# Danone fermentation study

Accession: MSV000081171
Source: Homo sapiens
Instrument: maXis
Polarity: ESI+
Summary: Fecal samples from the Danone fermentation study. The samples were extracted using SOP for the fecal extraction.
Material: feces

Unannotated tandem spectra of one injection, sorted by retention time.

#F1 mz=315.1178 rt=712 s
mass/charge | rel. int.
149.0591 | 999
105.0331 | 135
150.0614 | 113

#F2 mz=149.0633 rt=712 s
mass/charge | rel. int.
149.0594 | 999
105.0332 | 105
135.1061 | 32
77.0384 | 24
131.9991 | 21
126.0429 | 20
121.1040 | 19
129.9491 | 19
127.9569 | 17
147.0315 | 17
123.9651 | 14

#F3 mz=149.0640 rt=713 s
mass/charge | rel. int.
105.0344 | 999
135.1033 | 157
106.0392 | 72
131.9720 | 66
105.0131 | 63
95.0451 | 61
134.0963 | 55

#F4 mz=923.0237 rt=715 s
mass/charge | rel. int.
923.0136 | 999
789.9938 | 677
677.9783 | 492
453.9509 | 272
321.9288 | 242
565.9641 | 153
319.9399 | 100
678.9742 | 100
339.9404 | 91
245.9376 | 84
431.9424 | 84
341.9314 | 76
454.9362 | 75
247.9344 | 74
657.9655 | 74
545.9580 | 72
229.9251 | 70
248.9159 | 64
769.9710 | 60
675.9858 | 53
790.9803 | 53
433.9416 | 51

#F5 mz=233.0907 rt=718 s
mass/charge | rel. int.
215.0231 | 999
218.0726 | 485
189.0719 | 475
126.0430 | 336
222.8973 | 316
105.0306 | 307
193.9362 | 267
167.9554 | 198
190.9400 | 188
190.9689 | 168

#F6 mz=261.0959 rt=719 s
mass/charge | rel. int.
118.9427 | 999
217.9944 | 973
150.1001 | 762
205.0878 | 657
254.9914 | 657
225.1406 | 631
232.9789 | 605
143.1053 | 500
238.9298 | 447

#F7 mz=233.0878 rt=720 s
mass/charge | rel. int.
209.0659 | 999
105.0333 | 761
220.7666 | 443
175.9139 | 375
174.0511 | 329
215.0323 | 329
218.0689 | 318
85.0221 | 307
168.0549 | 307
210.9312 | 295
186.9310 | 273
186.9836 | 238
188.9217 | 238
199.8742 | 227
178.9171 | 204

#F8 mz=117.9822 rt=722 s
mass/charge | rel. int.
110.8733 | 999

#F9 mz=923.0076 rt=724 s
mass/charge | rel. int.
923.0119 | 999
789.9937 | 984
677.9736 | 597
321.9292 | 419
247.9317 | 365
565.9608 | 362
790.9952 | 231
453.9522 | 208
245.9402 | 191
319.9348 | 186
339.9395 | 160
185.9470 | 156
433.9437 | 126
342.9275 | 117
229.9216 | 112
299.9241 | 109
250.9113 | 99
657.9742 | 83
175.9925 | 82
451.9625 | 77
256.9644 | 75
259.9291 | 75

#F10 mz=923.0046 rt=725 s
mass/charge | rel. int.
923.0134 | 999
789.9908 | 592
677.9803 | 314
565.9620 | 247
229.9252 | 106
247.9341 | 95
319.9349 | 92
250.9133 | 91
321.9312 | 82
790.9937 | 77
431.9478 | 69
678.9825 | 67
453.9483 | 63
185.9491 | 62
563.9708 | 62
320.9226 | 56
433.9493 | 50
789.9243 | 48
566.9738 | 47
227.9648 | 45
236.9645 | 45
543.9602 | 45

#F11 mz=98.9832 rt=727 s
mass/charge | rel. int.
98.9840 | 999
96.0118 | 395
87.0040 | 299
90.9492 | 101
82.0293 | 79

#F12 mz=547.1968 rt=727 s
mass/charge | rel. int.
337.1056 | 999
338.1055 | 385
233.0773 | 284
234.0779 | 109
259.9412 | 104
337.0561 | 104
383.3353 | 99
526.9926 | 69
322.9111 | 67
448.7948 | 67
339.8115 | 62
235.0917 | 59
299.0491 | 59
495.9505 | 59
132.9750 | 57
195.0151 | 57
482.9094 | 57
115.0358 | 54
151.9792 | 54
418.9536 | 54
462.9167 | 54
429.0932 | 52

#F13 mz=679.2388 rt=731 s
mass/charge | rel. int.
365.1397 | 999
337.1053 | 559
366.1424 | 370
338.1065 | 200
591.5948 | 106
256.9153 | 103
175.1164 | 97
139.1668 | 92
528.9019 | 92
532.6475 | 92
364.1770 | 89
522.6541 | 89
312.8307 | 64
339.1139 | 64
422.7290 | 64
567.9423 | 64
163.0329 | 58
566.5924 | 58
603.3818 | 58
163.0751 | 53
565.7997 | 53
367.1483 | 50

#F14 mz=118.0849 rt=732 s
mass/charge | rel. int.
118.0865 | 999
74.9361 | 83
76.9322 | 59

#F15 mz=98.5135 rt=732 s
mass/charge | rel. int.
96.0098 | 999
87.0062 | 632
88.0045 | 101
78.0007 | 85
74.9543 | 79

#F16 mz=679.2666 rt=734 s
mass/charge | rel. int.
365.1331 | 999
366.1391 | 341
337.1066 | 327
338.1048 | 152
536.9534 | 61
437.9129 | 57
357.8152 | 50
571.8327 | 50
163.0708 | 47
365.0062 | 47
192.0163 | 44
528.9199 | 44
657.0193 | 44
367.1888 | 42
533.7281 | 42
344.1992 | 40
511.5159 | 40

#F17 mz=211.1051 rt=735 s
mass/charge | rel. int.
149.0605 | 999
105.0331 | 568
193.9238 | 139
150.0573 | 111
162.0085 | 98
195.0467 | 98
129.9595 | 88
184.1116 | 88
150.9828 | 83
162.9016 | 77
204.9804 | 75
147.1121 | 70
192.0963 | 70
197.0235 | 70
122.0617 | 67
161.9049 | 65
206.9423 | 65
127.0744 | 62
199.0702 | 62
93.0684 | 57
168.9448 | 57
186.9650 | 54

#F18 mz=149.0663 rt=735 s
mass/charge | rel. int.
105.0343 | 999
135.1031 | 132
121.9678 | 96
126.9691 | 71
135.0311 | 71
96.0496 | 69
123.9702 | 62
113.9644 | 56
77.0373 | 47
106.0303 | 45
125.9670 | 45

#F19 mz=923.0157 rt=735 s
mass/charge | rel. int.
923.0131 | 999
789.9849 | 467
677.9724 | 385
321.9273 | 145
247.9312 | 123
565.9607 | 121
790.9857 | 120
245.9354 | 110
453.9594 | 85
433.9493 | 76
657.9747 | 67
566.9562 | 54
322.9381 | 53
431.9509 | 50
229.9238 | 48
319.9302 | 46
545.9575 | 45
250.9109 | 44
411.9409 | 40
675.9809 | 39
246.9174 | 36
175.9831 | 35

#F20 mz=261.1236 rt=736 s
mass/charge | rel. int.
241.0515 | 999
237.9585 | 935
164.9199 | 511
194.9753 | 468
176.0748 | 404
188.9440 | 340

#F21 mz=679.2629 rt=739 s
mass/charge | rel. int.
365.1377 | 999
337.1014 | 505
366.1446 | 325
338.1109 | 182
308.3789 | 54
621.7621 | 50
314.8858 | 42
515.6525 | 42
514.7473 | 41

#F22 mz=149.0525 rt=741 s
mass/charge | rel. int.
105.0342 | 999
135.1040 | 151
122.0194 | 92
106.0347 | 60
92.0505 | 47

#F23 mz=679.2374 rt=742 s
mass/charge | rel. int.
365.1342 | 999
337.1043 | 512
338.1069 | 240
366.1450 | 119
396.9151 | 68
558.2548 | 68
367.1488 | 62
600.0941 | 60
480.8777 | 58
179.0087 | 55
444.7899 | 49
220.9520 | 47
578.6901 | 47
520.2184 | 45
430.8712 | 43
493.9410 | 41
633.9362 | 41

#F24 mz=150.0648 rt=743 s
mass/charge | rel. int.
105.0334 | 999
150.0654 | 985
122.0196 | 397
135.1059 | 299
99.0034 | 191
104.0052 | 149
127.0087 | 131
134.0958 | 126
132.0005 | 112
147.0474 | 107
123.0813 | 98

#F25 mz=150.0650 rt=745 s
mass/charge | rel. int.
105.0345 | 999
106.0396 | 255
135.1029 | 197
80.9806 | 79
126.9259 | 64
139.9835 | 55

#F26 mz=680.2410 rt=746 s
mass/charge | rel. int.
365.1363 | 999
337.1044 | 401
338.1098 | 106
365.0992 | 93
339.1118 | 68
376.8600 | 64
366.1379 | 60
537.8457 | 41

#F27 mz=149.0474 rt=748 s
mass/charge | rel. int.
105.0341 | 999
145.0297 | 125
122.0168 | 119
135.1026 | 109
95.0470 | 86
104.0408 | 82
130.0082 | 69
144.9860 | 69
126.9735 | 66
146.9797 | 66

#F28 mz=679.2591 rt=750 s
mass/charge | rel. int.
365.1372 | 999
337.1062 | 360
366.1392 | 350
338.1104 | 89
569.5720 | 59
339.1158 | 58
551.3415 | 51
268.0551 | 50
338.0836 | 50
506.2614 | 48
651.5612 | 48
496.7976 | 45
480.9290 | 44

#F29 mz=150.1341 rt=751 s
mass/charge | rel. int.
105.0355 | 999
135.1034 | 478
146.0336 | 89
106.0246 | 85
130.0845 | 85
136.1033 | 85
119.0209 | 80
126.9694 | 68

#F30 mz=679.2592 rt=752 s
mass/charge | rel. int.
365.1358 | 999
337.1055 | 637
366.1399 | 256
338.1054 | 210
365.0389 | 77
408.9211 | 73
365.0095 | 62
348.3755 | 55
367.1175 | 48
363.9221 | 44
462.9158 | 42
564.5000 | 42
609.9554 | 42
371.0363 | 40
